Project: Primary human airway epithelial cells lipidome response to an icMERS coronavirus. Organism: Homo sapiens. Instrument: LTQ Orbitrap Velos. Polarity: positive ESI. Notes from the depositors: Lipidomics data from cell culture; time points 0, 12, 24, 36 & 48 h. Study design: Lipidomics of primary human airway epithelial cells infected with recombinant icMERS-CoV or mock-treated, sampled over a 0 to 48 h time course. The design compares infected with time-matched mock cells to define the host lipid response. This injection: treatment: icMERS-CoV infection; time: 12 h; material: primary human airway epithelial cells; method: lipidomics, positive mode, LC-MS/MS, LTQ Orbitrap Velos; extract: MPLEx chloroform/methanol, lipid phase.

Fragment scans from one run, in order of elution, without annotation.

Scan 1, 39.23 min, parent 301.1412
m/z & INTENSITY \\
171.2137 & 10 \\
203.2605 & 14 \\
209.1455 & 10 \\
223.1417 & 18 \\
240.2250 & 53 \\
245.2420 & 14 \\
255.1500 & 16 \\
282.2702 & 37 \\
283.3149 & 100 \\
284.3225 & 10 \\

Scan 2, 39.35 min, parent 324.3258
m/z & INTENSITY \\
156.1463 & 17 \\
170.1225 & 14 \\
212.2248 & 23 \\
240.2008 & 26 \\
279.2701 & 13 \\
281.0432 & 19 \\
282.3079 & 28 \\
293.3408 & 23 \\
306.2021 & 100 \\
307.3126 & 23 \\

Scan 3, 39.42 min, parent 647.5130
m/z & INTENSITY \\
184.0135 & 100 \\
629.5493 & 21 \\
630.4921 & 4 \\
647.5171 & 14 \\

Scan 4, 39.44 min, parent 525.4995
m/z & INTENSITY \\
383.1539 & 8 \\
441.2872 & 8 \\
462.4442 & 20 \\
465.4075 & 30 \\
467.3854 & 18 \\
469.3562 & 16 \\
489.4490 & 15 \\
506.8260 & 26 \\
507.5432 & 100 \\
508.7634 & 56 \\

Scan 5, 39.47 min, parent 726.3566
m/z & INTENSITY \\
605.6156 & 12 \\
606.6008 & 9 \\
627.6096 & 94 \\
628.6859 & 43 \\
666.5944 & 100 \\
667.5663 & 65 \\
682.6161 & 8 \\
707.6097 & 8 \\
708.6240 & 23 \\
709.6803 & 8 \\

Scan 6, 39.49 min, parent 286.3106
m/z & INTENSITY \\
146.1234 & 5 \\
186.9379 & 4 \\
216.7502 & 4 \\
225.0495 & 11 \\
228.1634 & 8 \\
241.1578 & 4 \\
244.2920 & 10 \\
268.2920 & 100 \\
269.2358 & 80 \\
269.9577 & 3 \\

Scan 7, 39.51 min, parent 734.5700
m/z & INTENSITY \\
183.9969 & 100 \\
185.0936 & 7 \\
549.6262 & 8 \\
593.6437 & 5 \\
615.6649 & 4 \\
648.7958 & 3 \\
649.4866 & 3 \\
675.6095 & 3 \\
716.6620 & 49 \\
717.6060 & 13 \\

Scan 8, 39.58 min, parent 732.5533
m/z & INTENSITY \\
184.0335 & 100 \\
547.5580 & 3 \\
591.5554 & 3 \\
647.5111 & 2 \\
672.7156 & 4 \\
673.5177 & 3 \\
713.9857 & 3 \\
714.6875 & 8 \\
715.6288 & 9 \\
732.5502 & 9 \\

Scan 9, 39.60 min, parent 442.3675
m/z & INTENSITY \\
131.0616 & 3 \\
313.1316 & 26 \\
330.3186 & 3 \\
357.1607 & 4 \\
367.3412 & 2 \\
369.2021 & 100 \\
383.3867 & 2 \\
424.3647 & 19 \\
425.3288 & 11 \\

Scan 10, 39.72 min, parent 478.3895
m/z & INTENSITY \\
300.3210 & 100 \\
393.3547 & 4 \\
418.1585 & 11 \\
419.2886 & 5 \\
420.4349 & 3 \\
432.4666 & 4 \\
442.3772 & 3 \\
443.4090 & 3 \\
460.4378 & 39 \\
461.3061 & 19 \\

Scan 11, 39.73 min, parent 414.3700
m/z & INTENSITY \\
131.0360 & 92 \\
284.2712 & 47 \\
301.1684 & 6 \\
310.3072 & 100 \\
354.4188 & 6 \\
368.2152 & 6 \\
369.3867 & 6 \\
379.3866 & 8 \\
396.3381 & 48 \\
397.3394 & 55 \\

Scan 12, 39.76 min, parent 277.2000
m/z & INTENSITY \\
105.0478 & 34 \\
117.0326 & 71 \\
131.0451 & 48 \\
147.1127 & 64 \\
161.1083 & 98 \\
173.1119 & 86 \\
185.0955 & 46 \\
193.1062 & 58 \\
199.1579 & 100 \\
207.0736 & 47 \\

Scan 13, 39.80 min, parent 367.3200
m/z & INTENSITY \\
125.1105 & 6 \\
149.1292 & 7 \\
191.1289 & 12 \\
270.2625 & 16 \\
271.2912 & 13 \\
311.1756 & 12 \\
331.3792 & 25 \\
348.6791 & 7 \\
349.3223 & 77 \\
367.3247 & 100 \\

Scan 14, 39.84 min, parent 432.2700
m/z & INTENSITY \\
314.2563 & 6 \\
318.9034 & 6 \\
320.0963 & 6 \\
320.9474 & 32 \\
322.0906 & 7 \\
322.9652 & 26 \\
344.2112 & 6 \\
404.4340 & 7 \\
414.4213 & 100 \\
415.3535 & 70 \\

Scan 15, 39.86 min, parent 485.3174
m/z & INTENSITY \\
429.3027 & 100 \\
430.2068 & 3 \\
467.4847 & 3 \\

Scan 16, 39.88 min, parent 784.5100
m/z & INTENSITY \\
184.0043 & 94 \\
577.7158 & 18 \\
601.6049 & 14 \\
643.6913 & 18 \\
697.5988 & 15 \\
724.5861 & 50 \\
725.6079 & 100 \\
726.7037 & 15 \\
766.6268 & 32 \\
767.6493 & 34 \\

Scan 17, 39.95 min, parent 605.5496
m/z & INTENSITY \\
247.2840 & 4 \\
265.2299 & 20 \\
267.2780 & 11 \\
321.3085 & 4 \\
531.5320 & 7 \\
545.5334 & 5 \\
549.5251 & 5 \\
587.4700 & 20 \\
588.4276 & 11 \\
605.5557 & 100 \\

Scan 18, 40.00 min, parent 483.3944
m/z & INTENSITY \\
409.3508 & 11 \\
423.3437 & 32 \\
425.4223 & 17 \\
427.3709 & 21 \\
447.3587 & 31 \\
448.3339 & 10 \\
464.6613 & 24 \\
465.4119 & 100 \\
466.4121 & 72 \\
475.3980 & 17 \\

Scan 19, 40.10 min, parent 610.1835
m/z & INTENSITY \\
149.0448 & 43 \\
167.0553 & 16 \\
221.0841 & 46 \\
239.0946 & 33 \\
281.0510 & 27 \\
285.0095 & 95 \\
299.0616 & 50 \\
355.0696 & 100 \\
400.9844 & 24 \\
418.9948 & 16 \\

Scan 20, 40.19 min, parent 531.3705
m/z & INTENSITY \\
457.4495 & 9 \\
471.4678 & 14 \\
473.4037 & 11 \\
475.4107 & 37 \\
486.4061 & 18 \\
487.4877 & 13 \\
495.4718 & 8 \\
499.4955 & 12 \\
513.4073 & 100 \\
514.2958 & 22 \\

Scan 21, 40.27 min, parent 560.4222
m/z & INTENSITY \\
442.3470 & 15 \\
473.3769 & 46 \\
500.1978 & 24 \\
502.4765 & 24 \\
504.3771 & 31 \\
516.5593 & 17 \\
525.3371 & 19 \\
541.8647 & 53 \\
542.5262 & 100 \\
543.3938 & 79 \\

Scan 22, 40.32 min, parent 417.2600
m/z & INTENSITY \\
119.0492 & 2 \\
132.1381 & 3 \\
305.1302 & 14 \\
361.1925 & 100 \\
417.2548 & 15 \\

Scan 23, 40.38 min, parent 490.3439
m/z & INTENSITY \\
116.8859 & 40 \\
181.8158 & 35 \\
184.9344 & 32 \\
232.1130 & 100 \\
271.9988 & 34 \\
351.8526 & 31 \\
371.1563 & 52 \\
402.2772 & 42 \\
430.3154 & 42 \\
444.3174 & 45 \\

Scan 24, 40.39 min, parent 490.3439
m/z & INTENSITY \\
360.2918 & 12 \\
401.6823 & 10 \\
402.3591 & 10 \\
430.3065 & 17 \\
434.4051 & 13 \\
454.3430 & 16 \\
455.3914 & 14 \\
472.5225 & 100 \\
473.3722 & 57 \\
482.2066 & 10 \\

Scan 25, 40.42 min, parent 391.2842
m/z & INTENSITY \\
71.0841 & 11 \\
113.0532 & 27 \\
148.9866 & 78 \\
166.9498 & 17 \\
261.2079 & 16 \\
279.1252 & 100 \\
373.3738 & 8 \\

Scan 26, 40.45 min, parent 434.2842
m/z & INTENSITY \\
105.0097 & 21 \\
233.1382 & 7 \\
235.0978 & 20 \\
311.1379 & 100 \\
320.9203 & 2 \\
322.8807 & 3 \\
415.4074 & 2 \\
416.3520 & 4 \\
417.2625 & 4 \\

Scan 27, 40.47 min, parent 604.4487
m/z & INTENSITY \\
132.1101 & 82 \\
265.2520 & 43 \\
266.2979 & 28 \\
321.3922 & 22 \\
401.2910 & 29 \\
492.4099 & 20 \\
544.5820 & 18 \\
568.5835 & 21 \\
586.6055 & 100 \\
587.4303 & 80 \\

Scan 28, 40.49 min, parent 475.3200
m/z & INTENSITY \\
362.2862 & 6 \\
363.2614 & 6 \\
417.4800 & 7 \\
418.3574 & 50 \\
419.3321 & 100 \\
457.4491 & 2 \\

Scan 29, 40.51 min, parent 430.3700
m/z & INTENSITY \\
208.9604 & 13 \\
311.3666 & 47 \\
319.0270 & 47 \\
320.9807 & 100 \\
341.0091 & 16 \\
342.0797 & 52 \\
343.1394 & 13 \\
344.3531 & 12 \\
412.3964 & 44 \\
413.3349 & 70 \\

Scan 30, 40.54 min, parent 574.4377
m/z & INTENSITY \\
473.3620 & 76 \\
475.4589 & 26 \\
489.3995 & 29 \\
516.5187 & 39 \\
517.3919 & 31 \\
538.5303 & 23 \\
539.5004 & 34 \\
555.5331 & 26 \\
556.5221 & 100 \\
557.4277 & 53 \\

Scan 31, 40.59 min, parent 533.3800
m/z & INTENSITY \\
411.3308 & 8 \\
413.3187 & 9 \\
459.5464 & 15 \\
473.4639 & 100 \\
474.4975 & 76 \\
475.5681 & 22 \\
514.5178 & 8 \\
515.5336 & 78 \\
516.4948 & 33 \\
524.9382 & 10 \\

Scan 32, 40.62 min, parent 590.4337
m/z & INTENSITY \\
118.1225 & 10 \\
133.0858 & 9 \\
276.1124 & 10 \\
277.1195 & 25 \\
278.1233 & 17 \\
280.1671 & 9 \\
291.2311 & 8 \\
311.2578 & 100 \\
394.1880 & 7 \\
395.1931 & 9 \\

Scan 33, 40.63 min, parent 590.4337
m/z & INTENSITY \\
277.1177 & 6 \\
280.1563 & 100 \\
280.8017 & 6 \\
311.2541 & 30 \\
395.3693 & 7 \\
396.3056 & 11 \\
401.2970 & 5 \\
530.6812 & 4 \\
572.5039 & 45 \\
573.5486 & 60 \\

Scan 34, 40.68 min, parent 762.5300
m/z & INTENSITY \\
184.0432 & 49 \\
185.0921 & 13 \\
186.0182 & 6 \\
339.3706 & 4 \\
407.2243 & 5 \\
463.2965 & 8 \\
577.6208 & 100 \\
677.4344 & 4 \\
744.6788 & 27 \\
745.6572 & 6 \\

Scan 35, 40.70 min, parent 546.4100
m/z & INTENSITY \\
473.3834 & 92 \\
486.4294 & 10 \\
488.4383 & 8 \\
489.4500 & 5 \\
490.3289 & 10 \\
503.4933 & 6 \\
511.4508 & 6 \\
527.6314 & 10 \\
528.4951 & 51 \\
529.4439 & 100 \\

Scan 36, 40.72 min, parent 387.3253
m/z & INTENSITY \\
173.1364 & 8 \\
201.1286 & 100 \\
219.1944 & 7 \\
267.3180 & 3 \\
329.3015 & 3 \\
331.2425 & 6 \\
351.4100 & 3 \\
369.4100 & 26 \\
370.3835 & 83 \\

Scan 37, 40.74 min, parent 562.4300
m/z & INTENSITY \\
473.4884 & 18 \\
474.5195 & 16 \\
475.4377 & 22 \\
502.4468 & 15 \\
504.5545 & 15 \\
527.4194 & 18 \\
534.5898 & 13 \\
543.6669 & 18 \\
544.5336 & 100 \\
545.4721 & 49 \\

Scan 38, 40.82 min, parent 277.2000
m/z & INTENSITY \\
105.1237 & 24 \\
117.0213 & 55 \\
131.0371 & 65 \\
147.1677 & 54 \\
161.1075 & 76 \\
173.0912 & 100 \\
185.1025 & 46 \\
193.0701 & 44 \\
199.1306 & 98 \\
207.1749 & 51 \\

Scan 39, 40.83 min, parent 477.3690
m/z & INTENSITY \\
387.3889 & 23 \\
388.4317 & 15 \\
403.3524 & 13 \\
417.4763 & 10 \\
419.3430 & 18 \\
420.4053 & 43 \\
421.3228 & 87 \\
441.4813 & 12 \\
459.4281 & 100 \\
460.4229 & 49 \\

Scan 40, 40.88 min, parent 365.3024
m/z & INTENSITY \\
211.1217 & 15 \\
225.1649 & 22 \\
253.2193 & 14 \\
267.2451 & 20 \\
281.2461 & 23 \\
295.2711 & 15 \\
309.3145 & 11 \\
319.3586 & 22 \\
329.3524 & 13 \\
347.3400 & 100 \\

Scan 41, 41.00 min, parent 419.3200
m/z & INTENSITY \\
95.0865 & 3 \\
117.0698 & 15 \\
149.0233 & 100 \\
167.0332 & 4 \\
306.1324 & 4 \\
307.1360 & 6 \\
362.1956 & 12 \\
363.1988 & 31 \\
373.3432 & 3 \\
384.6774 & 3 \\

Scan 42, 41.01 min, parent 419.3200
m/z & INTENSITY \\
71.0819 & 14 \\
85.0938 & 22 \\
127.0719 & 83 \\
141.0283 & 3 \\
275.0849 & 100 \\
293.1850 & 83 \\
297.2455 & 6 \\
362.2688 & 13 \\
363.2305 & 36 \\
401.3798 & 20 \\

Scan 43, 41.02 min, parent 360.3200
m/z & INTENSITY \\
95.0855 & 2 \\
104.9784 & 1 \\
109.1022 & 1 \\
139.9731 & 1 \\
249.0671 & 4 \\
296.8374 & 1 \\
305.1299 & 27 \\
349.2212 & 1 \\
349.2597 & 1 \\
360.3233 & 100 \\

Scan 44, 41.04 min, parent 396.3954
m/z & INTENSITY \\
267.2936 & 4 \\
312.3146 & 4 \\
336.3807 & 6 \\
340.2767 & 5 \\
350.3504 & 26 \\
354.3456 & 9 \\
360.4309 & 14 \\
361.3061 & 7 \\
378.3624 & 100 \\
379.3075 & 30 \\

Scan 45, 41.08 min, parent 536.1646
m/z & INTENSITY \\
149.0449 & 47 \\
167.0555 & 17 \\
221.0842 & 9 \\
223.0635 & 10 \\
239.0948 & 7 \\
281.0512 & 51 \\
299.0619 & 100 \\
344.9763 & 18 \\
359.0287 & 15 \\
415.0365 & 43 \\

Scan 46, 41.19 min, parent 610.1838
m/z & INTENSITY \\
149.0448 & 17 \\
221.0841 & 24 \\
239.0947 & 18 \\
281.0511 & 13 \\
285.0095 & 29 \\
299.0616 & 23 \\
355.0695 & 100 \\
400.9846 & 10 \\
415.0362 & 10 \\
418.9951 & 8 \\

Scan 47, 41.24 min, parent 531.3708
m/z & INTENSITY \\
336.1772 & 11 \\
411.2719 & 10 \\
453.4695 & 13 \\
459.3753 & 24 \\
471.1128 & 14 \\
475.4368 & 52 \\
487.3235 & 15 \\
495.3244 & 14 \\
513.6038 & 100 \\
514.4614 & 18 \\

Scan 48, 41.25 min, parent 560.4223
m/z & INTENSITY \\
473.4233 & 23 \\
499.4323 & 24 \\
500.3629 & 11 \\
502.4376 & 57 \\
504.2940 & 9 \\
517.4106 & 25 \\
525.3400 & 17 \\
541.6885 & 12 \\
542.5252 & 100 \\
543.4128 & 40 \\

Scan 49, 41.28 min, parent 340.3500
m/z & INTENSITY \\
213.1923 & 4 \\
227.2104 & 5 \\
255.2432 & 4 \\
269.2317 & 4 \\
303.3264 & 9 \\
304.3119 & 49 \\
305.3167 & 46 \\
321.3344 & 8 \\
322.3419 & 88 \\
323.3429 & 100 \\

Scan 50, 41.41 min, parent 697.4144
m/z & INTENSITY \\
323.3260 & 6 \\
573.6657 & 4 \\
577.5813 & 15 \\
599.5521 & 100 \\
609.5302 & 5 \\
636.8685 & 9 \\
637.5580 & 28 \\
638.6296 & 17 \\
679.5724 & 24 \\
680.5417 & 12 \\

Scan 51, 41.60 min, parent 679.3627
m/z & INTENSITY \\
117.0701 & 6 \\
133.0859 & 14 \\
184.0733 & 100 \\
185.0775 & 6 \\
193.1010 & 5 \\
291.2314 & 6 \\
292.2376 & 4 \\
321.1111 & 4 \\
344.7099 & 4 \\
504.5228 & 4 \\

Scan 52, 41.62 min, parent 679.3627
m/z & INTENSITY \\
184.0892 & 33 \\
412.4202 & 9 \\
605.5682 & 10 \\
619.4899 & 10 \\
620.4451 & 8 \\
621.5656 & 21 \\
623.5209 & 14 \\
660.9102 & 18 \\
661.5802 & 100 \\
662.5939 & 84 \\

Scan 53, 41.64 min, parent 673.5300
m/z & INTENSITY \\
184.0064 & 100 \\
475.4484 & 8 \\
476.5168 & 7 \\
560.4713 & 11 \\
561.5049 & 14 \\
612.6793 & 2 \\
613.6760 & 6 \\
614.5234 & 7 \\
655.5274 & 20 \\
656.5530 & 5 \\

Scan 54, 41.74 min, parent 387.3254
m/z & INTENSITY \\
173.1819 & 7 \\
201.1289 & 100 \\
201.9957 & 4 \\
219.1422 & 11 \\
267.2842 & 3 \\
329.3186 & 4 \\
331.2490 & 4 \\
352.3383 & 5 \\
369.3067 & 20 \\
370.3656 & 34 \\

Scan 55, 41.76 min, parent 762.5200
m/z & INTENSITY \\
184.0764 & 93 \\
185.2225 & 11 \\
186.1371 & 5 \\
433.4406 & 7 \\
437.3492 & 3 \\
506.3977 & 6 \\
577.6620 & 100 \\
726.5432 & 3 \\
744.6178 & 16 \\
745.7472 & 4 \\

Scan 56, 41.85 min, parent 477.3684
m/z & INTENSITY \\
305.1750 & 13 \\
388.4630 & 14 \\
403.1199 & 15 \\
417.3915 & 20 \\
419.4173 & 15 \\
421.4650 & 36 \\
441.3363 & 14 \\
445.5473 & 13 \\
458.8446 & 48 \\
460.4194 & 100 \\

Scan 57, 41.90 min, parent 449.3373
m/z & INTENSITY \\
165.1880 & 5 \\
254.2386 & 6 \\
361.4201 & 8 \\
389.3674 & 13 \\
391.3673 & 13 \\
393.2977 & 9 \\
413.4574 & 12 \\
430.7866 & 6 \\
431.4355 & 100 \\
433.3002 & 5 \\

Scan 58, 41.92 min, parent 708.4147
m/z & INTENSITY \\
184.0423 & 100 \\
185.0765 & 23 \\
609.6617 & 20 \\
647.4629 & 17 \\
648.4688 & 22 \\
649.9209 & 16 \\
662.6415 & 17 \\
689.6003 & 24 \\
690.5983 & 90 \\
691.6154 & 56 \\

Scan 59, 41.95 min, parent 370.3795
m/z & INTENSITY \\
202.1306 & 5 \\
244.2467 & 4 \\
298.1250 & 5 \\
310.2982 & 6 \\
314.3710 & 12 \\
325.3672 & 13 \\
334.3543 & 5 \\
335.3567 & 4 \\
352.3748 & 100 \\
353.3509 & 19 \\

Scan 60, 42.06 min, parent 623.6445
m/z & INTENSITY \\
106.8938 & 16 \\
272.2100 & 21 \\
279.1147 & 19 \\
280.1204 & 24 \\
312.3266 & 100 \\
434.1543 & 31 \\
435.1587 & 46 \\
455.1291 & 22 \\
510.1848 & 27 \\
511.1925 & 45 \\

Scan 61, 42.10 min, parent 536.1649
m/z & INTENSITY \\
149.0449 & 56 \\
167.0554 & 20 \\
221.0840 & 10 \\
223.0634 & 9 \\
264.2685 & 11 \\
281.0511 & 49 \\
299.0616 & 100 \\
344.9760 & 32 \\
359.0285 & 14 \\
415.0365 & 18 \\

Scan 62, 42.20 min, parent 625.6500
m/z & INTENSITY \\
312.3716 & 46 \\
313.3841 & 100 \\
569.4438 & 3 \\
607.5013 & 7 \\
608.3139 & 3 \\

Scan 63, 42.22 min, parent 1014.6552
m/z & INTENSITY \\
510.6238 & 16 \\
528.5648 & 100 \\
529.4121 & 3 \\
690.0931 & 6 \\
690.7531 & 25 \\
812.5081 & 3 \\
852.7852 & 51 \\
890.9989 & 4 \\
928.6627 & 4 \\
996.9296 & 12 \\

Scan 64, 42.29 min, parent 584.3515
m/z & INTENSITY \\
207.1066 & 10 \\
323.2916 & 16 \\
361.0714 & 7 \\
371.2310 & 22 \\
373.3149 & 22 \\
401.1770 & 6 \\
526.4663 & 6 \\
565.6331 & 14 \\
566.7693 & 58 \\
567.4332 & 100 \\

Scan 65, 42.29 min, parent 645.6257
m/z & INTENSITY \\
117.0695 & 51 \\
133.0858 & 48 \\
167.1426 & 33 \\
254.9626 & 36 \\
284.8113 & 37 \\
422.1421 & 35 \\
427.9927 & 34 \\
516.3875 & 33 \\
533.3870 & 76 \\
598.5136 & 100 \\

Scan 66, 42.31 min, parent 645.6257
m/z & INTENSITY \\
334.3256 & 100 \\
533.5186 & 6 \\
547.5057 & 2 \\
598.6658 & 4 \\
609.4156 & 2 \\
627.5544 & 11 \\
628.5670 & 10 \\

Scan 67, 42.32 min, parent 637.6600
m/z & INTENSITY \\
91.0544 & 5 \\
117.0699 & 12 \\
163.0749 & 25 \\
186.8862 & 5 \\
312.3211 & 5 \\
321.7664 & 6 \\
326.3458 & 5 \\
393.0838 & 9 \\
525.1804 & 30 \\
581.2417 & 100 \\

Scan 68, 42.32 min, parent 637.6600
m/z & INTENSITY \\
312.3266 & 16 \\
326.4040 & 100 \\
577.3188 & 2 \\
581.3635 & 57 \\
582.4734 & 7 \\
619.5385 & 6 \\
620.5505 & 3 \\

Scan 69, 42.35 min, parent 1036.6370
m/z & INTENSITY \\
527.3181 & 6 \\
874.7751 & 100 \\
875.8314 & 40 \\

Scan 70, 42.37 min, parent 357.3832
m/z & INTENSITY \\
115.0382 & 6 \\
209.0870 & 5 \\
245.1818 & 16 \\
269.1514 & 5 \\
283.2440 & 5 \\
301.3441 & 5 \\
312.3465 & 100 \\
321.2446 & 4 \\
339.2004 & 54 \\
340.2679 & 10 \\

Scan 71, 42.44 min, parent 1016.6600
m/z & INTENSITY \\
529.6559 & 53 \\
530.6390 & 58 \\
692.8585 & 35 \\
854.2247 & 25 \\
854.8373 & 100 \\
931.6156 & 62 \\
932.5668 & 34 \\
957.0144 & 29 \\
980.5481 & 25 \\
998.7980 & 41 \\

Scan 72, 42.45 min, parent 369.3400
m/z & INTENSITY \\
95.0724 & 20 \\
97.1315 & 15 \\
109.1023 & 17 \\
111.1185 & 18 \\
123.1090 & 14 \\
125.1298 & 12 \\
295.3346 & 32 \\
313.3589 & 100 \\
341.3954 & 50 \\
351.4333 & 27 \\

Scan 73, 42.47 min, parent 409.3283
m/z & INTENSITY \\
123.1019 & 5 \\
179.2027 & 4 \\
207.1515 & 5 \\
335.3638 & 4 \\
349.3097 & 8 \\
353.4159 & 5 \\
363.4118 & 5 \\
373.4478 & 13 \\
391.4317 & 100 \\
392.4788 & 6 \\

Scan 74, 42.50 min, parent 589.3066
m/z & INTENSITY \\
394.2480 & 100 \\
395.2412 & 62 \\
475.3724 & 3 \\
529.5010 & 3 \\
571.4420 & 13 \\
572.4185 & 2 \\

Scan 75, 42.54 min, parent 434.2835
m/z & INTENSITY \\
105.0338 & 17 \\
233.0668 & 5 \\
235.1225 & 17 \\
311.1762 & 100 \\
312.0773 & 2 \\
322.8297 & 3 \\
339.3088 & 5 \\
416.4463 & 5 \\
417.3440 & 3 \\

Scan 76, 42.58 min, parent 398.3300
m/z & INTENSITY \\
107.0307 & 65 \\
135.0145 & 30 \\
136.0363 & 19 \\
136.9878 & 56 \\
310.3521 & 16 \\
338.3151 & 19 \\
352.3289 & 85 \\
368.4285 & 28 \\
380.4394 & 100 \\
381.3828 & 25 \\

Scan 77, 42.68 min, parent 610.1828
m/z & INTENSITY \\
149.0449 & 15 \\
221.0842 & 24 \\
239.0948 & 17 \\
281.0513 & 11 \\
285.0096 & 27 \\
299.0617 & 22 \\
355.0699 & 100 \\
400.9844 & 11 \\
415.0369 & 10 \\
418.9951 & 8 \\

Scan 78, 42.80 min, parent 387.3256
m/z & INTENSITY \\
173.0725 & 7 \\
201.1307 & 100 \\
201.9589 & 3 \\
219.1398 & 11 \\
331.2455 & 4 \\
369.3783 & 30 \\

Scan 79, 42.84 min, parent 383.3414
m/z & INTENSITY \\
170.2102 & 13 \\
251.2149 & 9 \\
270.3138 & 27 \\
271.3233 & 8 \\
281.2985 & 83 \\
299.3428 & 27 \\
323.2050 & 42 \\
324.9323 & 14 \\
347.3926 & 7 \\
365.4279 & 100 \\

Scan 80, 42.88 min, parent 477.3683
m/z & INTENSITY \\
329.2713 & 7 \\
355.3800 & 7 \\
365.4308 & 5 \\
403.3579 & 8 \\
415.4895 & 5 \\
419.4562 & 11 \\
421.5129 & 6 \\
441.7134 & 6 \\
459.4168 & 100 \\
460.4069 & 42 \\

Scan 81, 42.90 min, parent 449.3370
m/z & INTENSITY \\
165.1362 & 9 \\
183.1259 & 8 \\
329.3440 & 4 \\
347.3702 & 5 \\
389.4441 & 8 \\
393.1864 & 9 \\
403.3986 & 6 \\
413.4901 & 19 \\
431.3888 & 100 \\
432.3953 & 16 \\

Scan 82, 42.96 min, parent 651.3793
m/z & INTENSITY \\
184.0733 & 29 \\
185.0771 & 4 \\
483.1931 & 13 \\
511.2247 & 2 \\
539.2552 & 100 \\
595.3179 & 40 \\
651.3819 & 7 \\

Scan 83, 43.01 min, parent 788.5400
m/z & INTENSITY \\
184.0407 & 23 \\
433.2560 & 26 \\
435.2240 & 4 \\
461.3476 & 3 \\
463.2823 & 15 \\
603.6404 & 100 \\
770.5746 & 5 \\
771.7189 & 5 \\

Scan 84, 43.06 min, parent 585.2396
m/z & INTENSITY \\
211.1480 & 7 \\
212.1867 & 15 \\
340.0963 & 10 \\
341.1259 & 7 \\
525.4574 & 3 \\
528.5193 & 2 \\
543.4813 & 2 \\
567.4597 & 13 \\
568.6570 & 49 \\
569.3214 & 100 \\

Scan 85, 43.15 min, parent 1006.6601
m/z & INTENSITY \\
599.4081 & 17 \\
653.3655 & 7 \\
708.7389 & 5 \\
709.4155 & 29 \\
731.5419 & 13 \\
747.5645 & 8 \\
765.3507 & 91 \\
803.6246 & 11 \\
820.4255 & 13 \\
821.4602 & 100 \\

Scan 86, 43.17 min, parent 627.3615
m/z & INTENSITY \\
167.1293 & 5 \\
193.1284 & 7 \\
221.1328 & 16 \\
309.1871 & 8 \\
325.2385 & 16 \\
429.3197 & 43 \\
504.7607 & 10 \\
505.4015 & 100 \\
549.3849 & 5 \\
609.4885 & 9 \\

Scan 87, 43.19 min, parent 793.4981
m/z & INTENSITY \\
337.2630 & 4 \\
359.3107 & 5 \\
431.2653 & 7 \\
455.3168 & 5 \\
457.2737 & 100 \\
459.3112 & 4 \\
483.3127 & 13 \\
775.5947 & 11 \\

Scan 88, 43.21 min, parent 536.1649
m/z & INTENSITY \\
149.0449 & 51 \\
167.0554 & 16 \\
221.0841 & 9 \\
223.0637 & 10 \\
239.0946 & 7 \\
281.0511 & 54 \\
299.0617 & 100 \\
344.9764 & 19 \\
359.0286 & 16 \\
415.0364 & 47 \\

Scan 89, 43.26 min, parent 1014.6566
m/z & INTENSITY \\
510.6068 & 16 \\
528.6764 & 100 \\
529.2772 & 4 \\
690.6907 & 29 \\
852.7823 & 59 \\
902.7021 & 4 \\
924.4500 & 3 \\
927.4796 & 4 \\
996.8914 & 18 \\
997.7063 & 3 \\

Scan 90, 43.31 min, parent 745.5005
m/z & INTENSITY \\
117.0697 & 13 \\
120.9660 & 15 \\
184.0732 & 100 \\
185.0769 & 15 \\
285.2425 & 8 \\
286.2444 & 10 \\
339.2894 & 7 \\
340.2929 & 8 \\
463.2194 & 17 \\
604.5423 & 7 \\

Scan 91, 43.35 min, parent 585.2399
m/z & INTENSITY \\
211.1683 & 21 \\
340.0209 & 18 \\
566.7692 & 7 \\
568.2335 & 100 \\

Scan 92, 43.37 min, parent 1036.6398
m/z & INTENSITY \\
874.7531 & 100 \\
875.7534 & 51 \\
1018.9216 & 6 \\

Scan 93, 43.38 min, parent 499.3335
m/z & INTENSITY \\
387.2079 & 19 \\
443.2704 & 100 \\
499.3331 & 11 \\

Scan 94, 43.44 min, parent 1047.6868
m/z & INTENSITY \\
357.4059 & 44 \\
691.3467 & 41 \\
707.9054 & 50 \\
709.4030 & 49 \\
734.6169 & 45 \\
766.3337 & 39 \\
839.6301 & 38 \\
962.7802 & 76 \\
1029.9061 & 100 \\
1039.4698 & 74 \\

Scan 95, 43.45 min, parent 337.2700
m/z & INTENSITY \\
107.1242 & 10 \\
123.1437 & 17 \\
137.1629 & 13 \\
149.1133 & 14 \\
161.1594 & 10 \\
163.1667 & 12 \\
165.2055 & 25 \\
245.2500 & 100 \\
277.2856 & 15 \\
319.3202 & 83 \\

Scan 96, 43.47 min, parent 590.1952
m/z & INTENSITY \\
106.8933 & 6 \\
133.0853 & 8 \\
175.7876 & 6 \\
291.2331 & 11 \\
311.2579 & 23 \\
394.1895 & 25 \\
395.1966 & 14 \\
499.8914 & 6 \\
530.4591 & 6 \\
590.1931 & 100 \\

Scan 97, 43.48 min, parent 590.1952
m/z & INTENSITY \\
262.2219 & 6 \\
280.2109 & 35 \\
394.3521 & 9 \\
530.5907 & 7 \\
531.4481 & 7 \\
532.4865 & 10 \\
571.6469 & 21 \\
572.5369 & 52 \\
573.4772 & 100 \\
582.0276 & 6 \\

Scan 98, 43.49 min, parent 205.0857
m/z & INTENSITY \\
135.1079 & 27 \\
145.0744 & 8 \\
149.0065 & 100 \\
157.1348 & 7 \\
159.0745 & 15 \\
162.1053 & 13 \\
163.1969 & 26 \\
176.2292 & 8 \\
177.1690 & 13 \\
187.1809 & 49 \\

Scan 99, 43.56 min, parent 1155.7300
m/z & INTENSITY \\
734.7720 & 27 \\
798.9410 & 22 \\
813.5737 & 67 \\
828.6189 & 36 \\
831.6248 & 38 \\
949.8290 & 26 \\
999.6871 & 31 \\
1065.9185 & 24 \\
1068.9340 & 25 \\
1138.1484 & 100 \\

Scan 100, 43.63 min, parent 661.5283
m/z & INTENSITY \\
184.0059 & 100 \\
643.6553 & 15 \\
